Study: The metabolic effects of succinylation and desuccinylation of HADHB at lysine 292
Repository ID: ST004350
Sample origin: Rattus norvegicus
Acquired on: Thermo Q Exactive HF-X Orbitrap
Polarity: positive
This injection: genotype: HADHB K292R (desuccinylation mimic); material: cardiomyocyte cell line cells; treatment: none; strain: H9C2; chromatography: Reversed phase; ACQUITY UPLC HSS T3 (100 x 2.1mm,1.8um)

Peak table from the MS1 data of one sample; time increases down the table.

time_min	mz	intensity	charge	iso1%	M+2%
3.08	617.698	1.9e6	-	-	-
3.08	549.620	1.8e6	-	-	-
3.08	434.633	1.7e6	-	-	-
3.08	466.934	1.3e6	-	-	-
3.08	620.826	1.2e6	-	-	-
3.08	618.449	1.1e6	-	-	-
3.08	268.998	1.0e6	-	-	-
3.08	80.949	7.5e5	-	-	-
3.08	274.092	7.1e5	-	-	-
3.08	219.175	6.8e5	-	-	-
3.08	307.143	6.6e5	-	-	-
3.08	285.667	6.2e5	-	-	-
3.08	165.983	5.6e5	-	-	-
3.08	107.050	5.5e5	-	-	-
3.08	369.353	5.3e5	-	-	-
3.09	202.086	3.4e6	-	-	-
3.09	421.751	9.1e5	-	-	-
3.09	354.701	7.9e5	-	-	-
3.09	391.285	7.2e5	-	-	-
3.09	239.090	6.8e5	-	-	-
3.10	219.113	4.2e6	1	21	-
3.10	552.844	8.3e5	-	-	-
3.10	429.237	8.1e5	-	-	-
3.10	428.987	7.9e5	-	-	-
3.10	684.208	6.8e5	-	-	-
3.12	409.570	6.1e6	3	65	-
3.12	215.126	1.7e6	-	-	-
3.12	424.498	1.1e6	2	74	-
3.12	613.852	9.2e5	-	-	-
3.12	173.117	8.0e5	-	-	-
3.12	192.077	6.2e5	-	-	-
3.12	431.749	5.7e5	-	-	-
3.12	163.126	5.3e5	-	-	-
3.12	88.113	5.0e5	-	-	-
3.13	327.731	6.7e6	2	42	-
3.13	502.511	3.3e6	2	39	-
3.13	561.961	1.3e6	3	113	-
3.13	366.440	1.0e6	-	-	-
3.13	424.749	9.6e5	-	-	-
3.13	193.143	7.6e5	-	-	-
3.13	215.176	6.9e5	-	-	-
3.13	238.027	6.7e5	-	-	-
3.13	637.830	6.4e5	-	-	-
3.13	90.075	5.6e5	-	-	-
3.14	438.718	4.1e6	2	51	-
3.14	502.263	3.3e6	2	64	-
3.14	164.067	5.9e5	-	-	-
3.14	145.122	5.1e5	-	-	-
3.15	415.253	5.1e6	1	20	-
3.15	437.236	1.8e6	-	-	-
3.15	409.255	1.0e6	-	-	-
3.15	508.958	8.7e5	-	-	-
3.15	182.032	7.0e5	-	-	-
3.15	250.110	6.8e5	-	-	-
3.15	397.261	6.7e5	-	-	-
3.17	620.935	1.8e6	-	-	-
3.17	453.209	1.5e6	-	-	-
3.17	233.084	1.0e6	-	-	-
3.17	267.181	8.2e5	-	-	-
3.17	97.040	7.8e5	-	-	-
3.17	549.973	6.7e5	-	-	-
3.17	646.318	6.3e5	-	-	-
3.17	112.076	6.2e5	-	-	-
3.17	589.453	5.5e5	-	-	-
3.17	133.086	5.5e5	-	-	-
3.17	129.139	5.5e5	-	-	-
3.17	185.154	5.0e5	-	-	-
3.18	379.864	3.4e6	3	65	-
3.18	710.654	1.0e6	-	-	-
3.18	149.096	6.6e5	-	-	-
3.18	390.564	6.0e5	-	-	-
3.18	85.051	5.4e5	-	-	-
3.19	602.837	1.1e6	-	-	-
3.19	435.251	9.7e5	-	-	-
3.19	83.055	9.6e5	-	-	-
3.19	366.689	7.9e5	-	-	-
3.19	116.053	5.4e5	-	-	-
3.19	146.166	5.2e5	-	-	-
3.21	295.896	1.5e6	-	-	-
3.21	892.066	1.5e6	-	-	-
3.21	450.593	1.4e6	3	115	-
3.21	180.102	1.0e6	-	-	-
3.22	338.447	6.3e6	-	-	-
3.22	891.498	3.5e6	-	-	-
3.22	891.782	2.5e6	-	-	-
3.22	891.925	2.3e6	-	-	-
3.22	330.009	5.9e5	-	-	-
3.22	197.117	5.4e5	-	-	-
3.23	891.354	2.4e6	-	-	-
3.23	579.308	1.6e6	-	-	-
3.23	338.948	1.2e6	-	-	-
3.23	892.209	1.2e6	-	-	-
3.23	296.147	1.0e6	-	-	-
3.23	268.650	9.7e5	-	-	-
3.23	83.066	8.4e5	-	-	-
3.23	284.973	5.9e5	-	-	-
3.24	891.638	3.3e6	-	-	-
3.24	866.405	9.6e5	-	-	-
3.24	335.127	8.8e5	-	-	-
3.24	520.140	6.6e5	-	-	-
3.24	172.170	6.6e5	-	-	-
3.24	506.943	6.5e5	-	-	-
3.24	168.124	6.1e5	-	-	-
3.24	500.272	5.2e5	-	-	-
3.24	161.096	5.0e5	-	-	-
3.26	241.110	2.1e6	-	-	-
3.26	560.290	1.0e6	-	-	-
3.26	506.019	9.7e5	-	-	-
3.26	481.212	9.2e5	-	-	-
3.26	828.417	7.8e5	-	-	-
3.26	480.007	5.3e5	-	-	-
3.27	212.118	5.1e6	1	16	-
3.27	555.806	2.8e6	2	47	-
3.27	116.107	2.5e6	-	-	-
3.27	595.295	1.9e6	2	75	-
3.27	120.056	1.9e6	-	-	-
3.27	880.358	1.5e6	-	-	-
3.27	618.078	1.5e6	-	-	-
3.27	684.208	6.6e5	-	-	-
3.27	440.682	6.4e5	-	-	-
3.27	593.157	6.2e5	-	-	-
3.27	481.427	6.0e5	3	126	-
3.28	575.799	3.2e6	2	75	-
3.28	471.931	2.0e6	3	82	-
3.28	481.262	1.1e6	2	71	-
3.28	83.066	8.3e5	-	-	-
3.28	497.237	8.3e5	-	-	-
3.28	585.791	8.2e5	-	-	-
3.28	414.043	7.9e5	-	-	-
3.28	506.270	7.0e5	-	-	-
3.28	97.515	5.6e5	-	-	-
3.29	495.606	3.9e6	3	83	-
3.29	576.049	3.7e6	-	-	-
3.29	555.554	3.2e6	2	66	-
3.29	459.281	2.5e6	1	24	-
3.29	528.800	1.7e6	-	-	-
3.29	577.560	1.6e6	-	-	-
3.29	552.619	1.4e6	-	-	-
3.29	471.243	9.5e5	-	-	-
3.29	155.994	7.1e5	-	-	-
3.29	124.059	7.0e5	-	-	-
3.29	585.661	6.9e5	-	-	-
3.29	197.079	6.8e5	-	-	-
3.31	233.095	3.0e6	-	-	-
3.31	601.970	1.5e6	3	119	-
3.31	476.599	1.1e6	3	83	-
3.31	576.549	1.0e6	-	-	-
3.31	447.347	6.3e5	-	-	-
3.31	563.797	5.3e5	-	-	-
3.32	391.719	3.8e6	2	52	-
3.32	167.154	6.1e5	-	-	-
3.32	742.902	5.5e5	-	-	-
3.33	679.052	2.1e6	3	152	-
3.33	627.835	1.5e6	2	76	-
3.33	828.263	1.0e6	-	-	-
3.33	602.644	9.3e5	-	-	-
3.33	288.069	7.5e5	-	-	-
3.33	827.917	7.2e5	-	-	-
3.33	342.238	6.1e5	-	-	-
3.34	111.117	5.2e6	1	9	-
3.34	391.972	3.6e6	-	-	-
3.34	414.243	1.9e6	3	76	-
3.34	338.687	1.8e6	2	39	-
3.34	446.454	1.1e6	-	-	-
3.34	313.026	1.0e6	-	-	-
3.34	328.234	5.4e5	-	-	-
3.34	199.039	5.4e5	-	-	-
3.36	351.864	7.8e6	3	53	-
3.36	188.128	5.9e6	-	-	-
3.36	170.117	4.9e6	-	-	-
3.36	719.423	4.3e6	2	78	-
3.36	142.123	2.4e6	-	-	-
3.36	210.110	1.4e6	-	-	-
3.36	602.080	1.3e6	2	86	-
3.36	610.688	1.1e6	-	-	-
3.36	495.239	9.6e5	-	-	-
3.36	124.112	8.1e5	-	-	-
3.36	369.352	7.0e5	-	-	-
3.36	83.086	6.8e5	-	-	-
3.36	527.794	6.5e5	-	-	-
3.37	245.186	1.7e6	-	-	-
3.37	361.197	8.6e5	-	-	-
3.37	274.092	6.3e5	-	-	-
3.37	131.070	5.3e5	-	-	-
3.38	733.431	3.4e6	2	72	-
3.38	169.086	1.4e6	-	-	-
3.38	610.486	1.0e6	-	-	-
3.38	341.950	1.0e6	-	-	-
3.38	559.316	9.0e5	-	-	-
3.38	615.323	8.9e5	-	-	-
3.38	215.979	8.7e5	-	-	-
3.38	797.445	6.4e5	-	-	-
3.39	433.246	8.8e6	1	26	-
3.39	579.548	1.7e6	2	65	-
3.39	492.260	7.2e5	-	-	-
3.41	520.332	6.7e6	1	27	-
3.41	555.323	2.9e6	2	68	-
3.41	579.802	2.6e6	-	-	-
3.41	503.306	1.2e6	-	-	-
3.41	802.448	6.3e5	-	-	-
